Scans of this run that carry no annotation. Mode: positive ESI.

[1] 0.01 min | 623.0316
623.0322	100
558.0146	27
541.0077	10
540.0037	92
477.9853	34
475.9894	21
457.9799	5
455.9824	18
415.9657	12
413.9692	14
393.9629	21
353.9466	4
351.9499	7
331.9418	10
329.9485	4
291.9242	5
290.9135	4
289.9303	7
269.9223	4

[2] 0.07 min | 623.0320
623.0317	100
558.0146	28
541.0070	11
540.0034	85
478.9840	4
477.9848	32
475.9886	19
457.9774	6
455.9818	14
415.9657	11
413.9698	12
393.9622	20
373.9546	5
351.9487	7
333.9380	4
331.9433	11
290.9151	4
289.9312	6

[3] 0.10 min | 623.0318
623.0319	100
558.0153	30
541.0075	11
540.0042	89
477.9846	33
475.9897	18
457.9778	5
455.9812	17
415.9665	13
413.9694	11
395.9592	4
393.9631	18
373.9556	4
353.9463	5
351.9489	8
333.9378	4
331.9426	11
290.9138	4
289.9305	6

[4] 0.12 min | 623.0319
623.0320	100
558.0150	28
541.0051	9
540.0040	83
478.9835	4
477.9844	31
475.9893	19
457.9784	6
455.9825	17
415.9652	11
413.9705	11
395.9572	4
393.9630	18
351.9499	7
331.9426	10
290.9153	4
289.9297	5
269.9218	4

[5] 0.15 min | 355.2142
355.2134	100
353.1978	12
268.9157	3
188.8958	3
175.0934	3

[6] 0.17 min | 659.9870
622.0165	9
440.8436	5
359.2472	7
359.2063	5
358.1980	8
357.2248	10
357.1932	21
356.2129	13
356.1829	5
355.2140	82
353.1990	30
345.2290	5
344.2139	5
343.2107	20
343.1812	7
342.2003	20
341.1973	100
340.1889	8
339.1827	27
328.2169	5
327.2144	16
325.2018	10

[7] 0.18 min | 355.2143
355.2156	100
353.1936	23
283.1178	4
250.9244	5
241.1035	4
204.9505	4
195.0933	5
169.0750	4
133.0385	6
95.0542	5

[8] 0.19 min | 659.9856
602.0204	5
530.7897	5
418.7808	5
361.2233	5
359.1847	7
358.1959	8
357.1958	24
356.2132	19
355.2123	67
354.1981	6
353.2002	24
345.2301	6
343.2129	41
343.1817	6
342.2007	21
341.1964	100
339.1847	7
328.2200	6
327.2175	27
325.2009	18
323.1872	5
309.1602	6

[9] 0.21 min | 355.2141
332.9543	9
314.9398	9
297.9292	6
234.9417	8
222.9209	6
220.9617	22
219.9670	31
218.9653	100
216.9334	8
202.9502	15
201.9542	13
200.9525	44
198.9180	8
192.9646	8
190.9678	28
184.9384	9
183.9415	10
182.9401	50
162.9695	6
154.9423	9
144.9588	8
138.9486	10

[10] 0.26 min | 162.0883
162.0884	100
160.0721	2
146.0558	1
130.0575	1
116.0785	5
115.0332	1
103.0607	2
103.0065	4
102.0601	17
101.0269	1
96.0492	1
86.0260	1
84.9944	1
70.9770	1
60.9902	1
60.0432	1
58.0273	1

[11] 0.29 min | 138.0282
138.0284	100
136.0139	2
125.0194	2
120.0157	2
119.0058	4
111.0366	1
110.0299	15
110.0042	4
99.9936	1
97.0145	1
96.0113	8
95.0363	2
94.0328	54
94.0071	1
93.0232	17
92.0164	42
80.0140	3
79.0049	6
77.9987	17
67.0176	2
67.0063	1
65.0015	7

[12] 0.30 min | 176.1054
176.1054	24
174.0893	100
159.0620	26
158.0571	12
146.0683	8
145.0571	17
144.0544	26
143.0464	7
142.0564	8
132.0529	7
131.0441	21
130.0374	12
128.0796	19
127.0377	8
117.0289	8
114.0626	33
98.0640	14
96.0486	6
84.9968	13
83.0389	11
79.0201	8
72.0072	9

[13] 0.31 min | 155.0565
155.0565	38
137.0443	11
128.0335	1
111.0582	9
110.0531	63
109.0456	100
96.0306	2
96.0128	1
95.0278	20
94.0327	1
68.0128	4

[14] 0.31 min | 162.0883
162.0888	100
160.0691	2
155.0386	5
145.0571	4
144.0547	27
143.0474	13
133.0006	3
118.0355	3
117.0399	16
116.0776	5
116.0295	3
115.0256	9
105.0382	3
103.0644	2
103.0067	6
102.0599	12
101.0277	6
91.0198	5
86.0264	5
70.9769	2
60.0421	2
58.0268	4

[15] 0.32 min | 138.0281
138.0280	100
136.0124	6
125.0179	5
124.0102	1
120.0100	1
119.0067	2
111.0367	1
110.0294	11
110.0050	2
108.0506	1
105.0388	1
103.0241	1
96.0127	8
95.0355	6
94.0328	57
93.0235	17
92.0164	32
81.0243	1
80.0133	3
79.0056	9
77.9988	14
65.0010	5

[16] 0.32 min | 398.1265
396.2297	9
381.1011	10
325.1049	16
190.0258	10
177.0577	12
176.0465	15
175.0925	7
175.0132	8
165.0493	13
164.0465	100
163.0518	8
162.0304	58
155.0599	7
149.0698	10
146.0337	8
135.0519	9
125.0682	7
125.0317	8
123.0517	13
121.0728	8
121.0355	8
95.0536	7

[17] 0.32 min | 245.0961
245.0966	47
230.0715	33
214.1587	10
212.1457	7
209.0726	10
194.0470	8
187.0822	11
186.0781	100
184.0629	28
183.0550	7
166.0502	9
163.0617	13
156.0594	6
155.0571	8
151.0590	9
150.0527	20
149.0467	6
144.0536	6
138.0529	5
137.0445	31
136.0342	7
84.9946	26

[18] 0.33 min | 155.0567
155.0568	45
138.0461	2
137.0438	7
111.0605	6
110.0531	63
109.0453	100
96.0335	2
96.0113	1
95.0279	22
68.0124	4

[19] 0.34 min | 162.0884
162.0881	100
160.0737	4
146.0535	2
145.0394	2
144.0535	6
127.0256	2
121.0461	2
117.0371	3
116.9389	3
116.0766	6
115.0249	2
105.0382	3
103.0029	2
102.0598	25
100.0450	3
91.0207	4
84.9952	5
60.9882	2

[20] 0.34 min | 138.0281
138.0278	100
136.0113	6
125.0185	4
121.0608	1
111.0353	1
110.0289	13
96.0126	5
95.0361	4
94.0324	54
94.0085	2
93.0234	14
92.0167	36
82.0307	1
80.0110	1
79.0053	7
77.9985	11
75.0282	1
67.0168	1
65.9981	2
65.0024	4

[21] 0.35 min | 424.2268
424.2234	61
422.2461	100
406.2499	43
189.0697	38
177.0663	39
175.0872	32
165.0652	34
163.0501	36
161.0721	67
159.0575	47
157.0773	34
151.0498	32
147.0553	29
145.0741	33
143.0589	42
135.0524	43
133.0726	31
131.0571	31
119.0563	38
107.0538	40
99.0125	30
95.0184	30

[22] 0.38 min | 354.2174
267.1613	24
266.1582	100
248.1486	18
177.0679	20
171.0932	21
165.0683	40
163.0862	23
163.0511	18
161.0741	27
159.0915	22
159.0578	20
153.0690	18
149.0712	41
145.0750	22
135.0532	27
133.0750	19
119.0570	22
109.0335	21
107.0549	20
105.0406	18
98.0276	95
95.0153	21

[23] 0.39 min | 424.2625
424.2612	100
422.2474	48
422.1864	12
193.1010	13
191.0849	9
177.0678	15
175.0538	11
173.0735	12
163.0495	15
161.0716	26
161.0361	11
159.0896	14
159.0558	18
149.0697	10
145.0742	11
145.0375	13
139.0472	9
135.0535	14
109.0341	11
107.0540	9
98.0634	13
95.0163	10

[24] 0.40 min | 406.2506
406.2517	100
404.2351	61
404.1731	22
229.0995	19
201.1065	19
189.0694	20
177.0688	22
163.0529	21
161.0710	30
159.0922	22
157.0772	33
151.0514	23
149.0710	36
149.0344	19
147.0551	26
145.0767	22
139.0480	19
135.0534	23
133.0733	20
121.0354	22
105.0389	19
93.0364	24

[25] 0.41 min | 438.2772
438.2789	100
436.2668	22
436.2199	20
419.1595	11
407.1961	13
406.2491	31
405.1818	23
403.1709	11
392.2323	24
390.2200	27
261.1200	16
201.0714	11
192.0831	11
191.0854	22
163.0506	18
161.0715	12
159.0554	11
145.0766	15
138.0666	15
137.0325	11
135.0529	20
109.0337	14

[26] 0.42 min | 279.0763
279.0762	14
214.0951	3
213.0939	19
206.0215	3
204.0237	49
187.0150	3
186.0114	41
157.9843	2
156.9897	3
155.9868	46
125.0612	5
125.0435	3
124.0583	100
123.0499	3
122.0419	7
110.0291	2
109.0177	3
108.0136	51
107.0303	3
95.0267	4
93.0226	3
92.0165	26

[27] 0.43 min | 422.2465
422.2490	100
420.2625	33
420.2325	38
406.2478	23
405.1803	22
403.1662	27
391.1983	25
389.1844	24
389.1481	27
376.2391	34
376.2040	41
215.0855	24
177.0678	23
163.0510	27
161.0706	26
149.0705	23
147.0569	44
145.0754	22
135.0531	24
133.0740	26
105.0395	27
98.0641	32

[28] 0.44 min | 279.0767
279.0769	11
214.0993	2
213.0939	24
206.0203	2
205.0270	2
204.0231	48
187.0147	3
186.0111	36
156.9900	3
155.9865	45
125.0608	6
124.0584	100
123.0495	5
122.0426	9
110.0301	3
109.0170	3
108.0136	62
107.0294	4
95.0274	6
93.0217	3
92.0166	31
65.0016	2

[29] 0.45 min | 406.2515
406.2515	100
404.2383	29
389.1859	34
387.1680	25
360.2048	26
359.1723	27
327.1841	31
199.0913	27
175.0538	30
169.0773	30
163.0502	41
161.0720	71
161.0363	33
157.0783	26
149.0703	32
147.0547	26
135.0510	44
133.0374	29
119.0559	32
107.0544	26
105.0381	28
97.0323	25

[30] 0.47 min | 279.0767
279.0761	10
213.0947	23
205.0258	4
204.0242	43
187.0140	4
186.0109	40
156.9903	4
155.9869	45
125.0617	6
125.0433	4
124.0587	100
123.0501	4
122.0424	9
117.0416	3
109.0181	3
108.0137	61
107.0291	3
105.0393	3
95.0290	6
93.0207	3
92.0166	41
65.0020	4

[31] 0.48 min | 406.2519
406.2515	100
404.2377	44
404.1658	29
389.1859	37
375.1633	33
374.2233	36
360.2117	28
327.1854	53
201.1063	40
199.0912	34
189.0692	38
187.0919	28
163.0502	35
161.0709	80
151.0518	41
149.0708	40
145.0753	35
135.0535	50
133.0728	44
131.0579	33
119.0575	64
105.0385	29

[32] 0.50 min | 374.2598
374.2599	100
372.2427	7
317.1278	7
209.1104	6
201.1082	7
195.0919	6
177.0700	7
175.0511	9
161.0724	7
159.0556	10
157.0763	8
149.0714	7
147.0894	7
147.0555	7
145.0740	6
143.0591	7
133.0748	6
131.0564	12
121.0719	8
121.0357	8
107.0544	8
105.0384	9

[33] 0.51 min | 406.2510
406.2507	98
404.2365	100
389.1823	40
387.1683	30
201.0696	27
189.0717	27
187.0893	26
183.0932	27
179.0454	37
173.0755	42
165.0665	51
163.0519	27
161.0705	50
157.0752	26
147.0562	30
145.0769	44
135.0529	33
121.0349	37
119.0568	32
109.0337	33
107.0550	34
93.0380	26

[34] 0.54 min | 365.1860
187.0892	46
177.0677	42
175.0886	52
175.0512	42
169.0773	41
163.0509	60
161.0729	58
159.0931	49
157.0770	40
153.0656	39
151.0492	51
149.0706	63
147.0542	58
145.0764	54
143.0591	50
135.0531	100
133.0733	58
131.0578	55
123.0533	44
121.0354	54
119.0562	98
105.0393	45

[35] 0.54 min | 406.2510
406.2473	100
404.2363	61
389.1856	54
387.1686	37
375.1694	63
359.1370	50
185.0749	37
175.0895	43
175.0497	48
173.0726	38
171.0926	39
169.0760	33
161.0729	65
159.0922	49
151.0509	33
149.0719	37
145.0758	38
131.0578	51
123.0517	32
123.0164	33
107.0546	36
105.0379	38

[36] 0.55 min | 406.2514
406.2518	82
404.2359	100
389.1856	45
387.1693	67
375.1722	89
372.2445	42
359.1718	42
359.1407	76
347.1741	59
327.1819	100
179.0465	43
177.0663	47
171.0946	58
161.0667	42
151.0491	43
149.0710	43
147.0528	69
145.0760	62
135.0534	59
119.0547	47
109.0349	63
107.0541	45

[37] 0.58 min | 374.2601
374.2588	100
359.1740	35
213.1081	25
197.1122	18
195.0958	17
189.0699	20
183.0937	18
177.0680	23
173.0741	22
169.0780	29
163.0515	23
161.0728	27
159.0927	29
159.0570	22
157.0770	23
145.0743	38
143.0587	36
135.0523	31
133.0736	43
119.0564	31
107.0540	25
105.0377	37

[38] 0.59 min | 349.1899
183.0939	47
175.0895	45
171.0933	61
161.0718	92
159.0926	56
159.0570	44
157.0766	58
149.0701	100
147.0923	45
145.0750	81
143.0590	70
135.0536	97
133.0743	77
131.0582	72
123.0506	45
121.0719	51
119.0569	68
109.0350	54
107.0545	67
105.0387	64
95.0526	58
93.0364	53

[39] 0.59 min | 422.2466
420.2674	8
405.1843	6
403.1651	8
391.2005	12
390.1878	30
389.1844	100
377.2415	9
376.2371	26
371.1711	7
358.2253	15
343.1777	11
331.1388	12
275.1097	7
219.0434	8
206.0953	8
175.0571	6
171.0934	6
165.0667	7
163.0508	7
159.0561	7
151.0479	6
135.0543	7

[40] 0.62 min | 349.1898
183.0947	53
177.0691	51
175.0895	50
169.0777	50
165.0672	55
161.0722	67
159.0918	78
159.0555	65
157.0773	64
149.0699	61
147.0906	68
147.0541	55
145.0750	70
143.0595	63
135.0525	100
133.0738	94
131.0576	80
121.0360	51
119.0562	73
109.0336	59
107.0557	73
105.0388	59

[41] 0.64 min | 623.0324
623.0326	100
558.0148	24
541.0068	9
540.0034	81
477.9853	30
475.9895	17
457.9790	5
455.9812	15
415.9643	11
413.9696	12
395.9601	5
393.9630	16
353.9444	4
351.9501	7
331.9438	8
289.9294	6

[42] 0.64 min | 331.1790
183.0960	72
177.0680	49
171.0937	90
165.0681	56
161.0719	77
159.0928	89
157.0766	87
149.0698	91
147.0544	60
145.0759	95
143.0591	61
135.0532	58
133.0739	61
131.0582	85
123.0514	58
121.0714	53
121.0367	52
119.0562	100
109.0346	52
107.0550	68
105.0386	73
93.0378	49

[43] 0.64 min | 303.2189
175.0901	54
173.1100	60
163.0873	98
161.1079	40
161.0710	46
159.0928	74
157.0751	61
149.0708	50
147.0907	78
145.0750	82
143.0589	66
135.0888	52
133.0734	59
131.0581	47
121.0739	70
119.0562	100
109.0698	62
109.0347	57
107.0543	76
105.0388	93
95.0527	56
93.0371	67

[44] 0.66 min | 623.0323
623.0325	100
558.0151	27
541.0056	9
540.0038	82
477.9853	34
475.9893	19
457.9804	4
455.9828	15
415.9650	12
413.9706	12
393.9626	16
351.9506	8
331.9424	10

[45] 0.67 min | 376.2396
376.2397	100
317.1237	22
289.1256	19
197.1121	21
183.0944	22
177.0664	25
173.0719	23
169.0772	23
161.0728	24
159.0576	23
157.0768	35
149.0703	25
147.0550	19
145.0746	34
143.0599	29
133.0749	33
131.0582	26
119.0563	30
117.0407	20
109.0341	19
107.0540	19
105.0386	28

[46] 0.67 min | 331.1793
189.0701	49
181.0789	48
173.0729	50
169.0777	70
161.0718	78
159.0926	76
157.0753	91
149.0704	60
147.0900	46
147.0532	46
145.0748	80
143.0601	73
142.0511	48
135.0538	59
133.0733	85
131.0574	71
123.0525	44
121.0362	49
119.0568	86
107.0556	63
105.0388	100
93.0381	43

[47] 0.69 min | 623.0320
623.0312	100
558.0150	27
541.0057	9
540.0031	79
478.9800	4
477.9845	32
475.9887	15
457.9794	5
455.9820	15
415.9662	11
413.9706	13
395.9574	4
393.9636	16
351.9503	6
331.9439	7
289.9305	4
275.1115	4

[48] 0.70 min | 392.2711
392.2718	100
390.2557	48
390.1898	92
374.2588	44
275.1112	76
218.0923	35
169.0769	39
163.0537	34
161.0722	70
159.0929	56
157.0762	67
149.0687	48
135.0516	48
133.0728	49
131.0577	38
129.0427	36
123.0498	41
119.0585	49
109.0349	33
107.0557	63
105.0395	37
95.0175	41

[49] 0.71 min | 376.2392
376.2385	100
358.2262	18
317.1251	17
295.1561	14
267.1579	14
255.1218	16
209.1129	17
183.0946	22
171.0925	14
169.0776	19
161.0707	16
159.0918	16
159.0563	15
157.0767	20
145.0753	25
143.0587	16
133.0739	23
131.0578	15
121.0732	14
119.0566	23
107.0552	16
105.0385	15

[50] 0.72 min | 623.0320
623.0307	100
558.0159	26
541.0057	9
540.0034	87
477.9841	32
475.9885	16
457.9765	5
455.9817	12
415.9654	10
413.9703	11
393.9625	16
351.9490	7
331.9434	8
289.9299	5

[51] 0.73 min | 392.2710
392.2698	100
390.1866	47
275.1096	41
235.0785	37
197.1091	37
171.0934	47
161.0706	62
159.0555	56
157.0750	37
149.0696	42
147.0904	41
147.0549	40
145.0760	49
143.0600	47
135.0524	44
133.0735	42
131.0571	62
121.0715	44
119.0570	38
105.0383	47
93.0365	45
81.0344	47

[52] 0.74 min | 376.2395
376.2404	100
374.1867	23
317.1249	24
227.1245	18
209.1124	21
197.1110	22
171.0941	20
169.0771	24
161.0721	21
159.0916	25
159.0557	20
157.0767	33
145.0751	27
143.0591	25
133.0733	28
131.0580	19
121.0727	18
119.0565	31
109.0711	18
107.0551	29
105.0383	23
93.0375	21

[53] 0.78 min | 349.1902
199.0918	68
175.0894	59
173.0737	65
171.0926	77
169.0778	74
161.0707	71
159.0927	65
157.0766	82
149.0707	100
147.0550	77
145.0752	100
143.0590	75
135.0534	83
133.0737	77
131.0582	71
121.0720	63
121.0350	60
119.0562	87
109.0336	56
107.0544	84
105.0390	97
91.0219	61

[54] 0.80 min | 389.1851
389.1864	100
387.1678	29
373.1913	6
372.1768	6
371.1753	10
357.1596	10
343.1389	26
341.1613	6
341.1173	5
329.1243	6
317.1236	5
301.1294	22
299.1513	12
287.1119	19
275.1046	7
273.0944	8
177.0677	7
169.0735	6
163.0493	5
149.0715	9
149.0322	6
95.0171	6

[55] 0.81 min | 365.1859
197.1115	54
177.0689	62
173.0733	49
171.0922	49
169.0773	58
165.0665	61
161.0722	90
159.0923	75
159.0555	55
157.0762	70
149.0705	84
147.0555	80
145.0753	98
143.0598	66
135.0540	88
133.0738	100
131.0591	51
121.0361	64
119.0572	85
109.0336	50
107.0548	71
105.0389	89

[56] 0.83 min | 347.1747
189.0690	51
185.0749	52
177.0685	65
173.0719	65
171.0944	49
163.0501	92
161.0715	88
159.0921	59
157.0754	85
155.0601	54
149.0696	69
147.0547	75
145.0752	72
143.0591	86
135.0527	97
133.0729	74
131.0572	80
129.0411	63
119.0565	100
107.0556	64
105.0386	66
91.0212	60

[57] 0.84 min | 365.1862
189.1070	45
175.0882	49
169.0759	46
165.0680	47
163.0507	46
161.0715	82
159.0922	48
159.0583	45
157.0756	55
151.0503	55
149.0709	70
147.0533	56
145.0755	100
143.0588	54
135.0525	65
133.0735	51
131.0566	65
119.0563	71
109.0349	53
107.0551	57
105.0383	78
93.0369	53

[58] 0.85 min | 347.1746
199.0918	46
189.0699	47
181.0786	44
177.0689	53
173.0738	54
171.0940	47
163.0503	63
161.0716	77
157.0756	71
155.0604	41
149.0705	67
147.0542	49
145.0754	73
143.0591	63
137.0322	44
135.0534	80
133.0738	46
131.0582	72
119.0565	80
107.0547	64
105.0383	100
93.0379	57

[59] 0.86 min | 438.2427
436.2620	3
435.1956	3
405.1832	3
392.2339	8
375.2303	5
374.2219	7
361.2112	5
360.2065	23
359.2310	4
358.2279	15
346.2275	9
277.1489	24
276.1448	100
264.1423	4
207.1052	14
206.0984	8
205.0977	3
192.0805	3
179.0462	3
137.0332	3
100.0432	3
84.0469	3

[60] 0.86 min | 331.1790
183.0944	63
177.0706	86
175.0891	76
171.0939	65
165.0683	72
161.0722	71
159.0921	59
159.0563	61
157.0758	88
149.0693	95
147.0544	77
145.0752	80
143.0603	80
135.0536	100
133.0735	80
131.0568	76
129.0415	63
121.0722	60
119.0562	71
107.0550	59
105.0389	67
93.0376	73

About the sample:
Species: Sarcophyton glaucum
Instrument: maXis
Preparation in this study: Dried coral extracted with dichloromethane-methanol (1:1); reverse phase C18 LC, ESI positive, maXis QTOF; technical replicates and duplicate injections; internal standard added.
Setting: Short Drop-Off
Latitude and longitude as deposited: 7.27 N, 134.53 E
Extract: dichloromethane-methanol (1:1)
Material: soft coral crude extract
Strain: S. glaucum clade D
Method: C18 reverse phase, ESI positive, maXis
Project: Sarcophyton coral samples from Palau
